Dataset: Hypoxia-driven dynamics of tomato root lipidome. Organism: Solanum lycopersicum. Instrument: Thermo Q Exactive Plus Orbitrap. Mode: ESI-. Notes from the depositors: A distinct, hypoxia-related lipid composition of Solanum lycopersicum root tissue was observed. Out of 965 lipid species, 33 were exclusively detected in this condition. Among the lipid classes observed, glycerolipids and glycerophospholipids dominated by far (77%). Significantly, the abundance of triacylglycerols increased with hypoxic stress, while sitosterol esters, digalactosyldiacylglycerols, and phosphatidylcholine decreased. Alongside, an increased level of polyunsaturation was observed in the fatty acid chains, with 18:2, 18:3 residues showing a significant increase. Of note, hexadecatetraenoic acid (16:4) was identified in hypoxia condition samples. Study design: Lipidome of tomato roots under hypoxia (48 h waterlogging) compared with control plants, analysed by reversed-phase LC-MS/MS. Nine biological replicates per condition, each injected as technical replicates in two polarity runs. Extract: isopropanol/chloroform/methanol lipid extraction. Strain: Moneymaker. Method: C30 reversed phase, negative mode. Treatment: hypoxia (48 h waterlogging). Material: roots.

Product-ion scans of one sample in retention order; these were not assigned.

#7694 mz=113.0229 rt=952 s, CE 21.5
Product m/z|I
68.994|999

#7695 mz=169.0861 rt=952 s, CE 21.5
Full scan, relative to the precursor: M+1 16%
Product m/z|I
71.049|55
94.884|52
125.059|80
125.096|999
169.086|330

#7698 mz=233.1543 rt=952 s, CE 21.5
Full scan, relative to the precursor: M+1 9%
Product m/z|I
70.947|14
70.949|23
70.953|70
70.956|21
83.048|17
188.943|17
201.939|24
233.154|999

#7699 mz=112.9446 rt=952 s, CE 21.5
Product m/z|I
68.994|999

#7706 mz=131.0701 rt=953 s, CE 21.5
Product m/z|I
85.064|144
87.043|388
99.924|563
113.925|999
131.070|270

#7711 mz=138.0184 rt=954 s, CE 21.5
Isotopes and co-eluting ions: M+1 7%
Product m/z|I
67.887|43
108.020|106
130.964|43
138.019|999

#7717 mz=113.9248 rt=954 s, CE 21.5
Product m/z|I
59.049|39
68.994|999
69.998|836
70.030|248
97.930|81
113.925|700

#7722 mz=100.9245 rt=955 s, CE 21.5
Product m/z|I
99.924|352
100.925|370
100.932|999
100.962|9
101.023|10

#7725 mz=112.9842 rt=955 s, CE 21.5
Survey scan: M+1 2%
Product m/z|I
68.994|999
112.984|91

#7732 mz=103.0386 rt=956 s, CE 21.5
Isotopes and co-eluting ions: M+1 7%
Product m/z|I
57.033|999
59.049|187
100.924|274
103.039|279

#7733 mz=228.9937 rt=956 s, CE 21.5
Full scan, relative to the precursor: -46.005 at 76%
Product m/z|I
65.060|110
112.984|309
114.989|100
182.988|999
196.915|635
219.276|230

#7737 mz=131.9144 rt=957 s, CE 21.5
Product m/z|I
99.924|86
100.932|64
115.919|999

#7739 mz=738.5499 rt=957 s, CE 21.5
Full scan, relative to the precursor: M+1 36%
Product m/z|I
68.994|105
112.984|999
277.219|31
279.233|49

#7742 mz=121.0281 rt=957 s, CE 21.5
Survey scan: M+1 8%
Product m/z|I
71.039|151
84.761|24
121.028|999

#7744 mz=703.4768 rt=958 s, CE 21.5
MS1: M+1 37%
Product m/z|I
53.028|37
97.860|36
112.984|159
190.882|36
238.863|40
356.935|39
462.084|43
496.161|37
589.484|999
648.829|42

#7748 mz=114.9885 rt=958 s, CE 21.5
Product m/z|I
68.994|477
90.010|43
97.930|136
99.924|999

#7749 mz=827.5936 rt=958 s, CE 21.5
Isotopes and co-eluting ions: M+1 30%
Product m/z|I
71.070|153
71.074|286
78.957|166
277.216|133
281.248|638
325.312|95
461.305|233
462.309|250
480.318|104
740.531|999

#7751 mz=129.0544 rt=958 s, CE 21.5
Product m/z|I
85.028|999
99.924|529
105.964|396
125.857|456

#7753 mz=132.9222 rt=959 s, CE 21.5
Product m/z|I
100.932|43
115.919|999
132.922|208

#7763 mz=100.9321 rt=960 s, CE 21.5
Product m/z|I
58.939|8
90.072|9
100.932|999

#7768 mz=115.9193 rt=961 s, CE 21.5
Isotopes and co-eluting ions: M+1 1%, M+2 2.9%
Product m/z|I
69.028|60
69.032|29
97.930|5
99.924|105
115.919|999

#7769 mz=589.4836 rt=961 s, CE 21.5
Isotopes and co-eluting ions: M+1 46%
Product m/z|I
65.500|58
70.664|25
70.669|35
589.483|999

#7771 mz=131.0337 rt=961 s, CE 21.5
Product m/z|I
67.085|104
85.020|129
85.064|169
87.044|404
99.924|339
104.077|114
113.925|999
131.034|256

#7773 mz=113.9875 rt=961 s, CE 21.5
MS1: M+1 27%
Product m/z|I
59.049|36
68.994|999
69.998|860
97.930|85
113.988|217

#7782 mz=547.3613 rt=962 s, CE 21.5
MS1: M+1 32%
Product m/z|I
68.994|128
69.020|999
69.024|224
112.984|970
115.104|42
203.959|39

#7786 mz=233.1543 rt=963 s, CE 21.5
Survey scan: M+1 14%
Product m/z|I
50.952|11
59.041|14
70.951|85
70.955|16
83.049|22
90.038|16
90.943|12
136.887|14
188.942|21
233.154|999

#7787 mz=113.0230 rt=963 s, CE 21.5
Product m/z|I
68.994|999

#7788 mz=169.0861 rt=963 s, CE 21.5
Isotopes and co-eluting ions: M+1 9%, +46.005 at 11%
Product m/z|I
70.953|329
72.980|55
97.064|64
125.096|999
169.086|286

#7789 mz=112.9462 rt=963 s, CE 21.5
Product m/z|I
68.994|999

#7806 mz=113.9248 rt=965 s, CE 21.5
Product m/z|I
68.994|999
69.998|736
70.031|225
97.930|99
113.925|638

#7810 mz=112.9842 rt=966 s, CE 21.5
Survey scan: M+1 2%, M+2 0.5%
Product m/z|I
68.994|999
112.984|94

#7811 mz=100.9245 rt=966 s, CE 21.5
Product m/z|I
75.106|26
100.925|999

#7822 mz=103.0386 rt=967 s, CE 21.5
Product m/z|I
57.033|999
59.049|172
93.873|96
100.925|211
103.039|224

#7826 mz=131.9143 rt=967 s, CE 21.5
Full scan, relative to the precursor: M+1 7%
Product m/z|I
99.924|122
100.932|49
115.919|999

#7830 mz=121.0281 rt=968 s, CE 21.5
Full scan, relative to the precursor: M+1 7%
Product m/z|I
52.676|27
55.536|31
63.369|29
71.217|81
71.221|96
95.781|27
104.081|32
121.028|999

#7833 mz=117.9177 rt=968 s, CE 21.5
Product m/z|I
99.924|999
100.924|144
101.923|49
117.918|389

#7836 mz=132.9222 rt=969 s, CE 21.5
Product m/z|I
100.932|57
115.919|999
116.919|34
132.922|230

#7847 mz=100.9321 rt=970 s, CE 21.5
Product m/z|I
99.924|358
100.902|10
100.925|359
100.932|999
100.944|132

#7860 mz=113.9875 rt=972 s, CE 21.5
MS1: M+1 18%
Product m/z|I
57.033|33
68.994|999
69.998|796
97.930|111
113.987|139

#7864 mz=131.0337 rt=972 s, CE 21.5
Product m/z|I
87.044|399
99.924|560
113.925|999
131.033|158

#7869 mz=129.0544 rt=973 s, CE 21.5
Product m/z|I
85.028|999
99.925|867
129.054|900

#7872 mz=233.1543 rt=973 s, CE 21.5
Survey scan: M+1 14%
Product m/z|I
58.060|13
74.079|12
83.049|21
90.094|15
200.939|26
201.941|17
233.154|999

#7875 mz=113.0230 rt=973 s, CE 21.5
Product m/z|I
68.994|999

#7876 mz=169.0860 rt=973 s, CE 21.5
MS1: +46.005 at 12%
Product m/z|I
70.951|327
71.048|86
77.961|58
97.064|70
112.962|55
125.060|67
125.096|999
169.086|327

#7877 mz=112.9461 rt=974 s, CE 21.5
Product m/z|I
68.994|999

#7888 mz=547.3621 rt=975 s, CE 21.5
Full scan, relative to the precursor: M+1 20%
Product m/z|I
68.994|57
77.066|61
112.984|999
139.925|58
176.957|56
187.229|53
243.821|63
245.973|60
286.968|68
405.493|62

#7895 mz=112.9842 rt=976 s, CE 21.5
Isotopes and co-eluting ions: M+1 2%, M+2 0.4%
Product m/z|I
68.994|999
112.984|102

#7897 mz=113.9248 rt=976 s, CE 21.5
Product m/z|I
68.994|999
69.998|868
97.930|111
113.925|849

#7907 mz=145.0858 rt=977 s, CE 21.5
Product m/z|I
99.924|48
100.932|488
101.932|68
115.919|999
116.919|120
116.927|39

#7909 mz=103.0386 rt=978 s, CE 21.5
Product m/z|I
57.033|999
59.049|311
100.924|368
103.038|541

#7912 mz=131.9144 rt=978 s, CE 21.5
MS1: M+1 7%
Product m/z|I
99.924|110
100.932|46
115.919|999

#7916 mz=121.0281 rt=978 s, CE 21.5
Product m/z|I
61.064|27
94.029|27
121.028|999

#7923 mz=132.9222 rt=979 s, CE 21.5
Product m/z|I
100.932|59
115.919|999
116.920|36
132.922|194

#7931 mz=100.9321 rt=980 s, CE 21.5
Product m/z|I
97.872|7
100.932|999

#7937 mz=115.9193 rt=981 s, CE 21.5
Product m/z|I
99.924|104
115.919|999

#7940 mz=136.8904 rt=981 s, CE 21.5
Product m/z|I
70.099|321
93.033|125
93.045|50
136.891|999

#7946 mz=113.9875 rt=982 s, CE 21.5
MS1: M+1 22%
Product m/z|I
59.049|58
68.994|999
69.998|955
97.930|141
113.987|168

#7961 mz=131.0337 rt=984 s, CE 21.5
Product m/z|I
85.065|209
87.044|330
88.084|94
91.069|83
91.891|95
99.924|340
113.925|999
121.958|94
131.034|122

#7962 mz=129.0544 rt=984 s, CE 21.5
Product m/z|I
85.028|999
118.988|459
129.054|794

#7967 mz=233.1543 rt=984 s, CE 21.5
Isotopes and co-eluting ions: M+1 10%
Product m/z|I
70.949|73
70.953|14
159.065|16
192.877|14
200.939|27
233.154|999

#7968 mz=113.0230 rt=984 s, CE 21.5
Product m/z|I
68.994|999

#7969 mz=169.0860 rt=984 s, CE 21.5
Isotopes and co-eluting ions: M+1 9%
Product m/z|I
83.049|52
125.096|999
169.086|321

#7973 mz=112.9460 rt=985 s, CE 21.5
Product m/z|I
68.994|999

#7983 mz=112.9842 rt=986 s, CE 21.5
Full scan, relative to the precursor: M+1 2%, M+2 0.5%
Product m/z|I
68.994|999
112.984|96

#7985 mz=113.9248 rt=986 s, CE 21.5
Product m/z|I
59.049|34
68.994|921
69.998|755
97.930|117
113.925|999

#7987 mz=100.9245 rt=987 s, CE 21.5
Product m/z|I
99.924|348
100.897|7
100.903|12
100.925|375
100.932|999
100.944|125

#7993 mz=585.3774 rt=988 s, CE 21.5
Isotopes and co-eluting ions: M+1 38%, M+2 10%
Product m/z|I
64.913|82
68.950|79
112.984|999
250.283|92

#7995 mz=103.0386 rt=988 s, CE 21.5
Product m/z|I
57.033|999
86.052|133
103.039|288

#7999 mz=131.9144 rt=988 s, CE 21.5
Product m/z|I
71.007|92
99.924|103
100.932|70
115.919|999

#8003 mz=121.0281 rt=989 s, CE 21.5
Product m/z|I
62.989|35
81.932|31
90.047|31
121.028|999

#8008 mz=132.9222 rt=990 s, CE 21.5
Product m/z|I
100.932|55
115.919|999
116.919|43
132.922|195

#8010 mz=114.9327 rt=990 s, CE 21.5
Product m/z|I
57.975|26
68.994|387
70.909|150
97.930|79
99.924|685
114.933|999

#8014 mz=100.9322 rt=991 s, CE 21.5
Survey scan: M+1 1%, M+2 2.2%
Product m/z|I
77.914|7
100.932|999

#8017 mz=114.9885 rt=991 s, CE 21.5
Product m/z|I
68.994|338
71.071|164
85.031|32
97.930|90
99.924|999
114.988|32

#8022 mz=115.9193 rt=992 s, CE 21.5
Product m/z|I
99.924|109
115.919|999

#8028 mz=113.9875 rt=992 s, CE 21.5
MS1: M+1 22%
Product m/z|I
59.049|55
68.994|999
69.998|878
70.927|147
97.930|94
113.988|209

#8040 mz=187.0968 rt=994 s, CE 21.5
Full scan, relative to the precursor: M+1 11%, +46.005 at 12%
Product m/z|I
59.901|27
106.937|25
113.925|62
125.096|433
142.897|93
143.898|170
158.892|180
159.893|230
187.097|999

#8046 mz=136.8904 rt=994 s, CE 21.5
Product m/z|I
93.033|137
93.044|84
99.043|44
136.891|999

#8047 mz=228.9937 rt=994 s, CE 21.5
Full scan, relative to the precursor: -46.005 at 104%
Product m/z|I
110.026|110
110.078|97
112.984|584
182.988|999
196.915|703

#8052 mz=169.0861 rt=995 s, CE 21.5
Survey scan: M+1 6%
Product m/z|I
70.946|79
70.951|215
71.049|90
125.059|62
125.096|999
159.801|64
169.086|337

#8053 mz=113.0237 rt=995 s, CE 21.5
Product m/z|I
68.994|999

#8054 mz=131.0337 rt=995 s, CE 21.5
Product m/z|I
85.064|247
87.044|475
99.924|457
112.861|115
113.925|999
131.033|188

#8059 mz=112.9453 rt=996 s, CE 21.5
Product m/z|I
68.994|999

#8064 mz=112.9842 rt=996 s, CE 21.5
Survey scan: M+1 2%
Product m/z|I
68.994|999
112.984|105

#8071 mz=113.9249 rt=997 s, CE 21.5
Product m/z|I
59.048|36
68.994|999
69.998|939
95.854|31
97.930|108
113.925|909

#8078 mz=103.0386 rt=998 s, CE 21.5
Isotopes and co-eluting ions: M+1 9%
Product m/z|I
57.033|999
59.049|166
100.924|176
103.039|284

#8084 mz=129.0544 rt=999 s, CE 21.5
Product m/z|I
52.876|333
55.368|328
56.588|317
59.399|314
85.028|699
97.267|999
129.054|596

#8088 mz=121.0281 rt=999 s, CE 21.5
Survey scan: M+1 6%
Product m/z|I
52.121|30
70.631|161
70.635|51
105.260|29
112.323|28
121.028|999

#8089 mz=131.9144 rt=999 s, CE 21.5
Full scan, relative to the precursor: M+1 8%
Product m/z|I
97.262|31
97.268|51
99.924|105
100.932|44
115.919|999

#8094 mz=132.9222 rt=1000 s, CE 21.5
Product m/z|I
100.932|65
115.919|999
116.920|53
132.922|199

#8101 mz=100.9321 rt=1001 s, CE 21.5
Product m/z|I
99.924|340
100.925|410
100.932|999
100.967|9

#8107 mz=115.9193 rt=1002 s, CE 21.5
Product m/z|I
99.924|110
115.919|999

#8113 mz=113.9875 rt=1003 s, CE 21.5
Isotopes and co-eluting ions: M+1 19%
Product m/z|I
68.994|999
69.998|876
70.099|272
97.930|98
113.988|172

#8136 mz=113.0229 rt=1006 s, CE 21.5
Product m/z|I
68.994|999

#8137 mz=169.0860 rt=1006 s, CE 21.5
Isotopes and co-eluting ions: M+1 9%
Product m/z|I
114.124|62
125.096|999
135.144|63
169.086|408

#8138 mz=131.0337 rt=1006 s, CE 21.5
Product m/z|I
78.927|137
84.035|146
85.065|377
85.098|156
87.044|577
99.924|351
113.925|999
131.034|435

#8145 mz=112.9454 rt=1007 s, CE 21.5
Product m/z|I
68.994|999

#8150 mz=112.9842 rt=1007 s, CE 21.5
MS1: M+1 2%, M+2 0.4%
Product m/z|I
68.994|999
112.984|100

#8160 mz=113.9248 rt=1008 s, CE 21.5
Product m/z|I
59.049|36
68.994|999
69.998|933
97.930|98
113.925|667

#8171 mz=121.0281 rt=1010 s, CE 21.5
Product m/z|I
61.320|30
65.152|26
70.633|210
75.594|36
79.295|31
105.558|29
114.958|28
121.028|999
